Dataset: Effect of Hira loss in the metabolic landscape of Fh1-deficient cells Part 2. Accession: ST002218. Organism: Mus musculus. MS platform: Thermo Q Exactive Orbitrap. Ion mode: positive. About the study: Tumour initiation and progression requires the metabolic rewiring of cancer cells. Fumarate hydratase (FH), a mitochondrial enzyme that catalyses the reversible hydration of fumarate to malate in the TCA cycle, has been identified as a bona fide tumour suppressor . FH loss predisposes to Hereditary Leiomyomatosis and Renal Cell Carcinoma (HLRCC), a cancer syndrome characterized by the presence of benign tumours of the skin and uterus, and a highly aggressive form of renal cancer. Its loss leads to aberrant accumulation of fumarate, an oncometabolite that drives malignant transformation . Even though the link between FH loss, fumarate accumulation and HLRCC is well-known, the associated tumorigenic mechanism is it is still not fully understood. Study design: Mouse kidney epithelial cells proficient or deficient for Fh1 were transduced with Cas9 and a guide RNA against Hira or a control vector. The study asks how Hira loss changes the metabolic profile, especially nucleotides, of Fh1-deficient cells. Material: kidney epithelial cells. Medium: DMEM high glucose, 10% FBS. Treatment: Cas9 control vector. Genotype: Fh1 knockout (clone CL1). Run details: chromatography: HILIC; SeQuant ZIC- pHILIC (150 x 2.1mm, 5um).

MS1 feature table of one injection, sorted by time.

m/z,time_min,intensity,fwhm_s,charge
342.202,8.96,3.6e5,41,-
129.066,8.96,2.8e5,21,-
430.071,8.96,1.4e5,30,-
405.172,8.96,1.2e5,44,-
404.236,8.98,2.4e5,61,-
401.247,8.98,1.6e5,51,-
240.107,8.98,1.4e5,9,-
212.129,9.00,2.6e5,21,-
657.255,9.00,1.9e5,24,-
234.088,9.00,1.4e5,7,-
187.108,9.00,1.2e5,34,-
102.055,9.02,1.3e6,5,-
344.091,9.02,5.8e5,14,1
474.161,9.02,2.1e5,18,-
445.666,9.02,2.0e5,18,-
146.081,9.04,3.0e5,22,-
405.200,9.04,2.4e5,21,-
142.086,9.04,2.0e5,48,-
89.071,9.04,1.6e5,66,-
327.141,9.04,1.4e5,35,-
472.208,9.04,1.4e5,19,-
230.122,9.04,1.2e5,33,-
216.066,9.06,7.6e5,19,-
86.060,9.06,6.6e5,6,-
257.124,9.06,1.9e5,18,-
550.708,9.06,1.8e5,14,2
177.054,9.06,1.4e5,46,-
224.128,9.06,1.3e5,48,-
240.170,9.06,1.3e5,43,-
276.107,9.06,1.2e5,10,-
289.049,9.06,1.2e5,34,-
596.216,9.09,4.2e5,12,1
263.073,9.09,4.2e5,29,-
111.066,9.09,3.2e5,67,-
297.117,9.09,2.2e5,18,-
244.118,9.09,1.5e5,11,-
84.044,9.09,1.4e5,7,-
209.069,9.09,1.3e5,30,-
438.379,9.09,1.2e5,11,-
292.096,9.11,1.3e6,12,1
